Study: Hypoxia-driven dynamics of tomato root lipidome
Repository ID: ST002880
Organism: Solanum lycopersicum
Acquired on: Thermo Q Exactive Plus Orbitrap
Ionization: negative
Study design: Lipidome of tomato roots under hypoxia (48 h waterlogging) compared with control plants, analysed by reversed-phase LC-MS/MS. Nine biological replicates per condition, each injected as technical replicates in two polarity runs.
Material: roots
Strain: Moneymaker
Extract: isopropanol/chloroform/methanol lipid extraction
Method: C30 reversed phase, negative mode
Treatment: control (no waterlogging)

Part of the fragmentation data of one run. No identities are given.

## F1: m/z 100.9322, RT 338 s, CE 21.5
{83.9292, 0.6},{100.9322, 100.0}

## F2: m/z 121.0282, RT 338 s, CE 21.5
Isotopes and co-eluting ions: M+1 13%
{66.0179, 1.8},{94.0282, 3.3},
{121.0282, 100.0}

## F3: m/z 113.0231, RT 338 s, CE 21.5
{68.9943, 100.0}

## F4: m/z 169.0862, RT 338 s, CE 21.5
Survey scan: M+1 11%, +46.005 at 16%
{71.0487, 8.2},{83.0483, 4.7},
{97.0643, 5.7},{125.0595, 7.6},
{125.0959, 100.0},{126.0998, 4.3},
{169.0861, 33.8}

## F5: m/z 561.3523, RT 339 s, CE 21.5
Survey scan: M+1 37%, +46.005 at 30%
{163.0325, 100.0},{561.3493, 11.7}

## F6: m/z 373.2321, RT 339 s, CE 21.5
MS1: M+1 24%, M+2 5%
{147.0554, 5.7},{162.0245, 4.7},
{163.0325, 38.2},{311.2490, 1.5},
{345.2371, 24.4},{373.2320, 100.0}

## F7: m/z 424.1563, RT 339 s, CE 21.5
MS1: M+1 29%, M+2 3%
{99.9243, 67.2},{100.9320, 13.5},
{115.9193, 39.1},{116.9277, 3.4},
{144.9222, 44.3},{379.1583, 100.0}

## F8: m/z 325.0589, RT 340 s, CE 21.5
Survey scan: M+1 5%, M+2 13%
{60.0791, 1.1},{148.1779, 1.1},
{161.0170, 1.4},{162.0248, 30.7},
{163.0325, 15.1},{175.8655, 2.1},
{187.9556, 1.2},{214.1698, 1.2},
{279.2332, 8.4},{307.1912, 1.8},
{307.2259, 2.3},{325.0588, 100.0}

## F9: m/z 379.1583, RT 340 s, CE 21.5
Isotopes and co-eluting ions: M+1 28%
{99.9245, 7.2},{113.1024, 0.8},
{115.9193, 2.1},{116.9274, 8.3},
{123.0407, 0.8},{133.0914, 0.9},
{183.9917, 0.9},{335.1684, 2.2},
{361.1460, 1.4},{375.1282, 2.0},
{379.1584, 100.0}

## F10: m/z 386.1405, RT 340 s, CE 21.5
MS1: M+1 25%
{97.9692, 4.6},{99.9243, 48.0},
{100.9322, 17.3},{101.0071, 5.3},
{115.9194, 27.2},{144.9223, 32.4},
{146.0683, 5.7},{154.9402, 5.9},
{163.0326, 6.0},{341.1430, 100.0},
{358.2425, 6.2}

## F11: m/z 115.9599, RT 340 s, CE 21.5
{99.9243, 100.0}

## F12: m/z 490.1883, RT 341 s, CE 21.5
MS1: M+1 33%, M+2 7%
{165.9786, 0.5},{314.0674, 1.4},
{490.1881, 100.0}

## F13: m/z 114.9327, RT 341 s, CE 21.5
{68.9942, 14.0},{97.9298, 11.6},
{99.9243, 97.9},{114.9328, 100.0}

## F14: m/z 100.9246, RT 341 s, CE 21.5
{83.9293, 1.9},{100.9246, 100.0}

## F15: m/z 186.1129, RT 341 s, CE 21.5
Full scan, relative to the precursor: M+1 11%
{115.0401, 2.7},{125.0959, 60.1},
{137.8907, 2.5},{139.8882, 2.5},
{142.0940, 4.1},{142.8969, 8.1},
{158.8920, 10.1},{186.1128, 100.0}

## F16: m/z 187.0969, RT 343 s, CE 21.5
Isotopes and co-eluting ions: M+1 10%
{59.0123, 1.8},{99.9241, 1.4},
{113.9251, 2.6},{115.9192, 1.8},
{125.0959, 45.9},{126.0991, 2.9},
{142.8970, 5.5},{143.1070, 1.4},
{143.8976, 6.0},{158.8920, 7.1},
{159.8933, 9.4},{169.0859, 1.9},
{187.0968, 100.0}

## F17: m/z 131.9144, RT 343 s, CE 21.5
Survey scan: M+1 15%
{99.9244, 7.1},{100.9323, 6.0},
{115.9193, 100.0}

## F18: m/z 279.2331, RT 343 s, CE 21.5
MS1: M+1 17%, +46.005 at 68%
{129.0180, 6.2},{279.2329, 100.0}

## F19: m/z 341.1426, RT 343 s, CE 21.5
{70.9659, 5.8},{70.9701, 3.0},
{90.9318, 2.5},{99.9246, 1.9},
{116.9272, 9.4},{146.9222, 6.3},
{149.9356, 4.2},{183.8728, 1.4},
{192.9282, 4.0},{193.9262, 4.7},
{206.8732, 3.9},{207.8720, 3.4},
{227.1288, 6.5},{243.1027, 1.5},
{250.8316, 1.5},{295.2283, 1.6},
{341.1427, 100.0}

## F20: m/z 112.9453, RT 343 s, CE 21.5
{68.9942, 100.0}

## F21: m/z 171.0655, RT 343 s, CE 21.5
{59.0123, 9.0},{65.0760, 8.9},
{70.9992, 13.5},{71.0023, 43.7},
{127.0751, 100.0},{171.0654, 29.2}

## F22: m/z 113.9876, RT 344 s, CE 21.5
{68.9942, 100.0},{69.9976, 85.4},
{97.9298, 40.2},{113.9876, 17.9}

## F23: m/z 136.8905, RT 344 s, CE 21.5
{69.0124, 41.9},{93.0331, 20.1},
{136.8905, 100.0}

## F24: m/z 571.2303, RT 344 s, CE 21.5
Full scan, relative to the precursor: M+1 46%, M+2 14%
{58.0846, 4.0},{90.0426, 3.7},
{100.9323, 19.2},{112.9843, 4.5},
{115.9193, 41.3},{133.8487, 3.6},
{158.9744, 100.0},{163.0321, 11.7},
{165.9776, 7.5},{238.9769, 4.7},
{268.7301, 3.6},{272.0965, 4.9},
{328.2414, 4.0},{452.2368, 4.9}

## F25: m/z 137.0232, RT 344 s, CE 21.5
{69.9541, 83.5},{76.0909, 6.7},
{93.0331, 100.0},{137.0234, 88.7}

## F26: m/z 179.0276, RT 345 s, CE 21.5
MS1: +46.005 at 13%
{59.0123, 4.3},{115.9193, 5.4},
{134.8740, 15.8},{134.8932, 3.1},
{134.9867, 29.4},{144.9491, 2.5},
{146.0476, 12.3},{150.9528, 4.1},
{162.0250, 6.9},{174.8074, 2.7},
{179.0275, 100.0}

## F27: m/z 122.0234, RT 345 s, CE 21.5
{70.0038, 25.5},{70.0081, 44.3},
{94.0284, 33.9},{112.0565, 7.2},
{122.0233, 100.0}

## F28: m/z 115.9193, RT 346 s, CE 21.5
{70.9109, 0.6},{70.9149, 0.9},
{99.9243, 10.8},{115.9193, 100.0}

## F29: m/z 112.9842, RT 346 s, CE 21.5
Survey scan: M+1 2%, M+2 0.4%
{68.9942, 100.0},{112.9842, 10.0}

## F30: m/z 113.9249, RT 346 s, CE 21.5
{68.9942, 26.1},{69.9976, 24.5},
{71.0940, 1.0},{97.9299, 10.2},
{113.9249, 100.0}
